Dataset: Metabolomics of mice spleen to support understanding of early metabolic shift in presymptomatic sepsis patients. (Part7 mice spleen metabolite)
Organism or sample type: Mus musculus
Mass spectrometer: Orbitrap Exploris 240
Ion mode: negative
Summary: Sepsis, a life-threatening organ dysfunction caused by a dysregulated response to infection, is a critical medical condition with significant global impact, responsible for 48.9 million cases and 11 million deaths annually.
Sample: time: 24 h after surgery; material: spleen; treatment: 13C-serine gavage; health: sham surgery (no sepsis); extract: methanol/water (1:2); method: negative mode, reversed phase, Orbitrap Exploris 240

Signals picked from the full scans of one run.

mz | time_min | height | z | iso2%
215.009 | 1.83 | 5.2e4 | - | -
268.015 | 1.83 | 5.2e4 | - | -
436.032 | 1.83 | 5.1e4 | - | -
479.006 | 1.83 | 5.0e4 | - | -
458.011 | 1.83 | 5.0e4 | - | -
276.139 | 1.84 | 4.4e5 | 1 | -
250.965 | 1.84 | 2.8e5 | - | -
328.982 | 1.84 | 2.0e5 | - | -
240.937 | 1.84 | 1.3e5 | - | -
143.935 | 1.84 | 1.2e5 | - | -
242.934 | 1.84 | 8.4e4 | - | -
318.953 | 1.84 | 7.0e4 | - | -
158.908 | 1.84 | 6.0e4 | - | -
284.992 | 1.84 | 6.0e4 | - | -
213.918 | 1.84 | 5.0e4 | - | -
582.866 | 1.85 | 1.0e5 | 1 | -
374.987 | 1.85 | 8.5e4 | - | -
285.103 | 1.86 | 8.3e4 | - | -
162.893 | 1.86 | 6.6e4 | - | -
207.976 | 1.86 | 4.9e4 | - | -
205.840 | 1.87 | 2.8e5 | - | -
239.903 | 1.87 | 1.3e5 | - | -
219.863 | 1.87 | 1.1e5 | - | -
511.793 | 1.87 | 9.8e4 | - | -
465.787 | 1.87 | 7.5e4 | - | -
248.904 | 1.87 | 6.7e4 | - | -
344.866 | 1.87 | 6.1e4 | - | -
494.790 | 1.87 | 4.9e4 | - | -
243.099 | 1.89 | 1.0e5 | - | -
305.029 | 1.90 | 1.7e5 | - | -
350.975 | 1.90 | 7.4e4 | - | -
415.184 | 1.90 | 5.4e4 | - | -
118.993 | 1.90 | 4.8e4 | - | -
460.126 | 1.91 | 3.7e5 | - | -
303.029 | 1.91 | 2.4e5 | - | -
302.021 | 1.91 | 2.1e5 | - | -
291.992 | 1.91 | 2.1e5 | - | -
293.000 | 1.91 | 1.9e5 | - | -
331.962 | 1.91 | 1.3e5 | - | -
319.073 | 1.91 | 9.3e4 | - | -
339.838 | 1.91 | 9.2e4 | - | -
286.026 | 1.91 | 8.7e4 | - | -
325.973 | 1.91 | 7.6e4 | - | -
294.998 | 1.91 | 7.6e4 | - | -
344.032 | 1.91 | 7.0e4 | - | -
229.937 | 1.91 | 6.7e4 | - | -
206.114 | 1.91 | 6.3e4 | - | -
293.989 | 1.91 | 6.1e4 | - | -
307.025 | 1.91 | 6.1e4 | - | -
405.985 | 1.91 | 6.0e4 | - | -
336.002 | 1.91 | 5.8e4 | - | -
346.031 | 1.91 | 5.8e4 | - | -
185.947 | 1.91 | 5.5e4 | - | -
157.931 | 1.91 | 4.9e4 | - | -
160.842 | 1.92 | 4.3e5 | - | -
187.861 | 1.92 | 9.7e4 | - | -
349.868 | 1.92 | 7.3e4 | - | -
162.839 | 1.93 | 3.8e5 | - | -
126.881 | 1.93 | 1.6e5 | - | -
272.958 | 1.93 | 1.3e5 | - | -
164.836 | 1.93 | 1.3e5 | - | -
170.871 | 1.93 | 1.3e5 | - | -
258.978 | 1.93 | 1.1e5 | - | -
304.984 | 1.93 | 1.1e5 | - | -
183.848 | 1.93 | 1.0e5 | - | -
256.955 | 1.93 | 9.3e4 | - | -
305.992 | 1.93 | 7.3e4 | - | -
185.845 | 1.93 | 6.7e4 | - | -
238.858 | 1.93 | 6.4e4 | - | -
189.858 | 1.93 | 6.4e4 | - | -
128.035 | 1.93 | 6.2e4 | - | -
192.033 | 1.93 | 5.7e4 | - | -
168.836 | 1.93 | 5.1e4 | - | -
172.830 | 1.93 | 5.0e4 | - | -
180.900 | 1.94 | 1.3e5 | - | -
178.018 | 1.94 | 1.3e5 | - | -
336.859 | 1.94 | 1.3e5 | 1 | -
244.167 | 1.95 | 2.7e5 | - | -
171.077 | 1.95 | 1.0e5 | - | -
170.833 | 1.95 | 7.7e4 | - | -
500.321 | 1.95 | 7.1e4 | - | -
257.914 | 1.95 | 7.0e4 | - | -
229.874 | 1.97 | 2.1e5 | - | -
231.871 | 1.97 | 7.6e4 | - | -
203.067 | 1.98 | 9.8e4 | - | -
201.088 | 1.98 | 6.8e4 | - | -
265.851 | 1.98 | 5.5e4 | - | -
221.842 | 1.99 | 1.6e5 | - | -
355.910 | 1.99 | 6.3e4 | - | -
353.913 | 1.99 | 5.9e4 | - | -
321.930 | 1.99 | 5.3e4 | - | -
340.943 | 1.99 | 5.1e4 | - | -
219.845 | 2.00 | 2.3e5 | - | -
255.822 | 2.00 | 1.2e5 | - | -
257.819 | 2.00 | 1.1e5 | - | -
270.157 | 2.00 | 6.5e4 | - | -
233.078 | 2.00 | 5.5e4 | - | -
221.947 | 2.01 | 5.3e4 | - | -
163.847 | 2.03 | 2.2e5 | - | -
129.936 | 2.03 | 2.1e5 | - | -
161.850 | 2.03 | 2.0e5 | - | -
209.834 | 2.03 | 2.0e5 | - | -
187.874 | 2.03 | 1.7e5 | - | -
197.808 | 2.03 | 1.4e5 | - | -
129.867 | 2.03 | 1.3e5 | - | -
195.811 | 2.03 | 1.1e5 | - | -
123.878 | 2.03 | 9.7e4 | - | -
173.926 | 2.03 | 9.6e4 | - | -
143.884 | 2.03 | 9.1e4 | - | -
213.873 | 2.03 | 9.0e4 | - | -
265.890 | 2.03 | 8.0e4 | - | -
293.885 | 2.03 | 8.0e4 | - | -
144.923 | 2.03 | 7.7e4 | - | -
165.844 | 2.03 | 7.3e4 | - | -
228.846 | 2.03 | 6.5e4 | - | -
283.856 | 2.03 | 6.3e4 | - | -
199.805 | 2.03 | 6.1e4 | - | -
85.947 | 2.03 | 6.0e4 | - | -
275.919 | 2.03 | 5.9e4 | - | -
119.908 | 2.03 | 5.9e4 | - | -
197.902 | 2.04 | 4.2e5 | - | -
219.863 | 2.04 | 1.6e5 | - | -
199.899 | 2.04 | 1.4e5 | - | -
153.913 | 2.04 | 1.2e5 | - | -
189.871 | 2.04 | 1.1e5 | - | -
223.902 | 2.04 | 1.1e5 | - | -
238.875 | 2.04 | 9.6e4 | - | -
133.907 | 2.04 | 9.0e4 | - | -
252.916 | 2.04 | 5.7e4 | - | -
220.909 | 2.04 | 5.4e4 | - | -
169.907 | 2.04 | 5.1e4 | - | -
338.859 | 2.04 | 5.1e4 | - | -
171.947 | 2.07 | 4.2e5 | - | -
249.055 | 2.07 | 1.1e5 | - | -
201.958 | 2.07 | 8.1e4 | - | -
173.962 | 2.09 | 1.1e5 | - | -
334.880 | 2.09 | 7.7e4 | - | -
260.909 | 2.09 | 7.3e4 | - | -
389.168 | 2.09 | 6.7e4 | - | -
189.957 | 2.09 | 6.7e4 | - | -
244.968 | 2.09 | 6.5e4 | - | -
155.952 | 2.09 | 6.2e4 | - | -
178.920 | 2.10 | 3.8e5 | - | -
186.046 | 2.10 | 2.5e5 | - | -
346.880 | 2.10 | 2.2e5 | 1 | -
268.978 | 2.10 | 1.8e5 | 1 | -
232.975 | 2.10 | 1.8e5 | - | -
187.978 | 2.10 | 1.8e5 | - | -
227.937 | 2.10 | 1.7e5 | - | -
188.949 | 2.10 | 1.6e5 | - | -
229.952 | 2.10 | 1.5e5 | 1 | 16
180.917 | 2.10 | 1.3e5 | - | -
229.972 | 2.10 | 1.2e5 | - | -
144.959 | 2.10 | 1.2e5 | - | -
203.014 | 2.10 | 1.1e5 | - | -
332.900 | 2.10 | 1.1e5 | - | -
420.916 | 2.10 | 9.2e4 | 1 | -
392.885 | 2.10 | 8.4e4 | 1 | -
183.947 | 2.10 | 8.0e4 | - | -
377.898 | 2.10 | 7.6e4 | - | -
313.004 | 2.10 | 7.4e4 | - | -
185.962 | 2.10 | 7.1e4 | - | -
115.021 | 2.10 | 6.5e4 | - | -
464.943 | 2.10 | 6.4e4 | - | -
267.944 | 2.10 | 6.0e4 | - | -
535.830 | 2.10 | 5.5e4 | 1 | -
234.976 | 2.10 | 5.2e4 | - | -
367.869 | 2.10 | 5.1e4 | - | -
262.909 | 2.11 | 1.1e5 | - | -
331.024 | 2.11 | 8.9e4 | - | -
374.042 | 2.11 | 8.4e4 | - | -
261.910 | 2.11 | 4.9e4 | - | -
213.889 | 2.12 | 2.8e5 | - | -
215.886 | 2.12 | 1.9e5 | - | -
223.918 | 2.12 | 1.8e5 | - | -
233.947 | 2.12 | 1.3e5 | 1 | -
169.899 | 2.12 | 8.6e4 | - | -
179.928 | 2.12 | 8.4e4 | - | -
259.910 | 2.12 | 8.0e4 | - | -
256.911 | 2.12 | 6.5e4 | - | -
171.896 | 2.12 | 5.3e4 | - | -
319.987 | 2.12 | 5.1e4 | - | -
262.087 | 2.13 | 1.4e5 | - | -
102.934 | 2.13 | 6.6e4 | - | -
225.915 | 2.13 | 6.3e4 | - | -
379.877 | 2.15 | 8.4e4 | 1 | 23
261.073 | 2.15 | 7.6e4 | - | -
369.848 | 2.15 | 6.0e4 | - | -
368.995 | 2.16 | 9.0e4 | 1 | 53
228.099 | 2.17 | 1.2e5 | - | -
389.053 | 2.17 | 1.1e5 | 1 | -
379.024 | 2.17 | 7.2e4 | - | -
255.822 | 2.17 | 7.1e4 | - | -
344.055 | 2.17 | 6.5e4 | - | -
134.865 | 2.18 | 3.9e5 | - | -
164.836 | 2.18 | 9.2e4 | - | -
257.914 | 2.18 | 7.6e4 | - | -
187.861 | 2.18 | 7.4e4 | - | -
187.109 | 2.18 | 6.6e4 | - | -
183.848 | 2.18 | 6.2e4 | - | -
189.858 | 2.18 | 4.9e4 | - | -
173.093 | 2.20 | 3.3e5 | 1 | -
317.044 | 2.20 | 1.3e5 | 1 | 78
306.008 | 2.20 | 1.1e5 | - | -
316.036 | 2.20 | 1.1e5 | - | -
488.158 | 2.20 | 9.3e4 | - | -
524.134 | 2.20 | 9.0e4 | - | -
345.978 | 2.20 | 7.8e4 | - | -
257.819 | 2.20 | 7.2e4 | - | -
307.016 | 2.20 | 5.7e4 | - | -
350.018 | 2.20 | 5.1e4 | - | -
219.845 | 2.22 | 1.6e5 | - | -
333.089 | 2.22 | 6.4e4 | - | -
364.990 | 2.22 | 5.1e4 | - | -
68.996 | 2.24 | 4.3e5 | - | -
405.975 | 2.25 | 8.3e4 | 1 | 23
144.923 | 2.26 | 1.0e5 | - | -
119.907 | 2.26 | 4.9e4 | - | -
102.934 | 2.28 | 7.7e4 | - | -
219.863 | 2.29 | 1.3e5 | - | -
293.885 | 2.29 | 7.4e4 | - | -
275.919 | 2.29 | 6.6e4 | - | -
169.907 | 2.29 | 6.3e4 | - | -
656.715 | 2.29 | 5.8e4 | 1 | -
207.837 | 2.30 | 3.1e5 | - | -
163.847 | 2.30 | 1.3e5 | - | -
153.913 | 2.30 | 1.1e5 | - | -
238.875 | 2.30 | 8.3e4 | - | -
189.870 | 2.30 | 7.7e4 | - | -
304.869 | 2.32 | 2.4e5 | - | -
348.859 | 2.32 | 2.3e5 | - | -
188.941 | 2.32 | 1.2e5 | 1 | -
237.055 | 2.32 | 1.1e5 | - | -
274.859 | 2.32 | 8.9e4 | 1 | -
158.908 | 2.32 | 6.6e4 | - | -
309.956 | 2.32 | 5.3e4 | - | -
175.942 | 2.32 | 4.9e4 | - | -
89.024 | 2.33 | 4.4e5 | - | -
293.975 | 2.33 | 4.0e5 | - | -
282.937 | 2.33 | 4.0e5 | - | -
385.983 | 2.33 | 3.6e5 | - | -
352.022 | 2.33 | 3.5e5 | - | -
248.976 | 2.33 | 3.4e5 | - | -
510.005 | 2.33 | 3.4e5 | - | -
283.946 | 2.33 | 2.8e5 | - | -
545.063 | 2.33 | 2.8e5 | - | -
233.953 | 2.33 | 2.8e5 | - | -
162.839 | 2.33 | 2.6e5 | - | -
155.874 | 2.33 | 2.6e5 | - | -
273.917 | 2.33 | 2.4e5 | - | -
463.999 | 2.33 | 2.4e5 | - | -
301.982 | 2.33 | 2.3e5 | - | -
274.906 | 2.33 | 1.9e5 | - | -
394.016 | 2.33 | 1.8e5 | - | -
157.872 | 2.33 | 1.7e5 | - | -
614.838 | 2.33 | 1.5e5 | 1 | 10
338.972 | 2.33 | 1.5e5 | - | -
223.924 | 2.33 | 1.5e5 | - | -
238.948 | 2.33 | 1.4e5 | - | -
232.931 | 2.33 | 1.4e5 | 1 | -
284.934 | 2.33 | 1.3e5 | - | -
387.979 | 2.33 | 1.3e5 | - | -
285.942 | 2.33 | 1.3e5 | - | -
405.899 | 2.33 | 1.1e5 | 1 | -
413.064 | 2.33 | 9.9e4 | - | -
164.836 | 2.33 | 9.7e4 | - | -
290.971 | 2.33 | 9.7e4 | - | -
717.884 | 2.33 | 9.4e4 | - | -
341.993 | 2.33 | 9.2e4 | - | -
264.013 | 2.33 | 8.3e4 | - | -
336.992 | 2.33 | 7.7e4 | - | -
290.987 | 2.33 | 7.6e4 | - | -
410.902 | 2.33 | 7.6e4 | - | -
305.944 | 2.33 | 7.6e4 | - | -
339.838 | 2.33 | 7.1e4 | - | -
294.962 | 2.33 | 6.9e4 | - | -
334.977 | 2.33 | 6.8e4 | - | -
499.976 | 2.33 | 6.7e4 | - | -
351.933 | 2.33 | 6.6e4 | - | -
326.964 | 2.33 | 6.5e4 | - | -
439.904 | 2.33 | 6.4e4 | - | -
240.945 | 2.33 | 6.1e4 | - | -
449.910 | 2.33 | 6.0e4 | - | -
521.955 | 2.33 | 5.3e4 | - | -
189.858 | 2.33 | 5.2e4 | - | -
157.931 | 2.33 | 5.1e4 | - | -
237.940 | 2.33 | 5.1e4 | - | -
230.966 | 2.33 | 4.9e4 | - | -
272.909 | 2.35 | 2.5e5 | - | -
360.954 | 2.35 | 2.2e5 | 1 | -
308.885 | 2.35 | 1.1e5 | - | -
310.882 | 2.35 | 1.1e5 | - | -
406.959 | 2.35 | 9.6e4 | 1 | -
350.925 | 2.35 | 8.1e4 | - | -
229.937 | 2.35 | 6.7e4 | - | -
143.952 | 2.35 | 4.8e4 | - | -
213.918 | 2.35 | 4.8e4 | - | -
276.139 | 2.36 | 7.2e4 | - | -
170.833 | 2.37 | 7.1e4 | - | -
100.934 | 2.39 | 3.3e5 | - | -
129.936 | 2.39 | 2.7e5 | - | -
116.929 | 2.39 | 2.5e5 | - | -
144.923 | 2.39 | 1.0e5 | - | -
119.908 | 2.39 | 6.9e4 | - | -
235.076 | 2.41 | 1.2e5 | - | -
293.885 | 2.41 | 1.2e5 | - | -
85.947 | 2.41 | 8.2e4 | - | -
272.173 | 2.41 | 5.2e4 | - | -
157.863 | 2.42 | 5.4e4 | - | -
180.973 | 2.44 | 8.8e4 | - | -
128.878 | 2.45 | 9.0e4 | - | -
126.881 | 2.47 | 1.5e5 | - | -
339.838 | 2.47 | 6.6e4 | - | -
344.866 | 2.47 | 5.9e4 | - | -
185.845 | 2.47 | 4.9e4 | - | -
160.842 | 2.48 | 3.2e5 | 1 | 104
239.903 | 2.48 | 1.6e5 | - | -
403.105 | 2.48 | 1.2e5 | 1 | -
164.836 | 2.48 | 1.0e5 | - | -
358.107 | 2.48 | 9.2e4 | - | -
187.861 | 2.48 | 8.5e4 | - | -
183.848 | 2.48 | 7.7e4 | - | -
358.988 | 2.48 | 6.6e4 | - | -
189.858 | 2.48 | 5.2e4 | - | -
359.996 | 2.49 | 7.8e4 | - | -
134.988 | 2.50 | 9.5e4 | - | -
256.955 | 2.50 | 9.2e4 | - | -
229.874 | 2.51 | 2.3e5 | - | -
221.842 | 2.52 | 1.4e5 | - | -
123.902 | 2.55 | 1.7e5 | - | -
123.878 | 2.55 | 1.1e5 | - | -
313.953 | 2.59 | 5.8e4 | - | -
219.845 | 2.62 | 2.1e5 | - | -
255.822 | 2.62 | 1.1e5 | - | -
257.819 | 2.62 | 1.0e5 | - | -
217.931 | 2.62 | 5.6e4 | - | -
265.851 | 2.62 | 5.1e4 | - | -
272.958 | 2.63 | 2.7e5 | 1 | -
288.877 | 2.63 | 2.6e5 | - | -
290.874 | 2.63 | 2.6e5 | - | -
228.968 | 2.63 | 1.3e5 | - | -
298.906 | 2.63 | 1.3e5 | - | -
218.939 | 2.63 | 1.3e5 | - | -
300.903 | 2.63 | 9.4e4 | - | -
292.871 | 2.63 | 9.0e4 | - | -
227.960 | 2.63 | 6.2e4 | - | -
262.015 | 2.63 | 5.7e4 | - | -
210.958 | 2.63 | 5.3e4 | - | -
208.910 | 2.63 | 5.1e4 | - | -
256.894 | 2.63 | 5.1e4 | - | -
100.934 | 2.64 | 3.4e5 | - | -
119.907 | 2.64 | 8.7e4 | - | -
304.145 | 2.67 | 1.6e5 | 1 | -
289.068 | 2.67 | 8.2e4 | - | -
271.057 | 2.67 | 5.9e4 | - | -
116.928 | 2.68 | 2.3e5 | - | -
403.105 | 2.72 | 1.2e5 | 1 | -
231.871 | 2.72 | 8.3e4 | - | -
189.858 | 2.72 | 4.9e4 | - | -
358.107 | 2.73 | 1.0e5 | 1 | 30
187.861 | 2.73 | 7.0e4 | - | -
238.858 | 2.73 | 4.9e4 | - | -
133.907 | 2.75 | 1.2e5 | - | -
367.071 | 2.78 | 6.2e4 | - | -
412.069 | 2.78 | 6.1e4 | - | -
293.885 | 2.80 | 1.2e5 | - | -
195.811 | 2.80 | 9.9e4 | - | -
228.846 | 2.80 | 7.7e4 | - | -
145.881 | 2.80 | 6.7e4 | - | -
199.805 | 2.80 | 5.2e4 | - | -
230.843 | 2.80 | 4.9e4 | - | -
285.853 | 2.80 | 4.8e4 | - | -
100.934 | 2.85 | 3.0e5 | - | -
189.871 | 2.85 | 1.5e5 | - | -
265.890 | 2.85 | 1.0e5 | - | -
242.887 | 2.85 | 7.4e4 | - | -
148.919 | 2.85 | 5.0e4 | - | -
163.847 | 2.86 | 2.4e5 | - | -
161.850 | 2.86 | 2.3e5 | - | -
219.863 | 2.86 | 2.2e5 | - | -
187.874 | 2.86 | 2.1e5 | - | -
209.834 | 2.86 | 2.0e5 | - | -
238.875 | 2.86 | 1.4e5 | - | -
213.873 | 2.86 | 1.2e5 | - | -
123.878 | 2.86 | 1.0e5 | - | -
148.879 | 2.86 | 9.6e4 | - | -
85.947 | 2.86 | 9.3e4 | - | -
252.916 | 2.86 | 8.5e4 | - | -
165.844 | 2.86 | 7.7e4 | - | -
119.908 | 2.86 | 7.5e4 | - | -
283.856 | 2.86 | 7.5e4 | - | -
309.856 | 2.86 | 4.9e4 | - | -
197.808 | 2.88 | 1.1e5 | - | -
210.879 | 2.88 | 6.5e4 | - | -
240.872 | 2.88 | 6.2e4 | - | -
322.045 | 2.90 | 6.7e4 | - | -
102.934 | 2.91 | 7.1e4 | - | -
308.162 | 2.94 | 1.5e5 | 1 | -
226.900 | 2.94 | 7.5e4 | - | -
100.934 | 2.95 | 3.7e5 | - | -
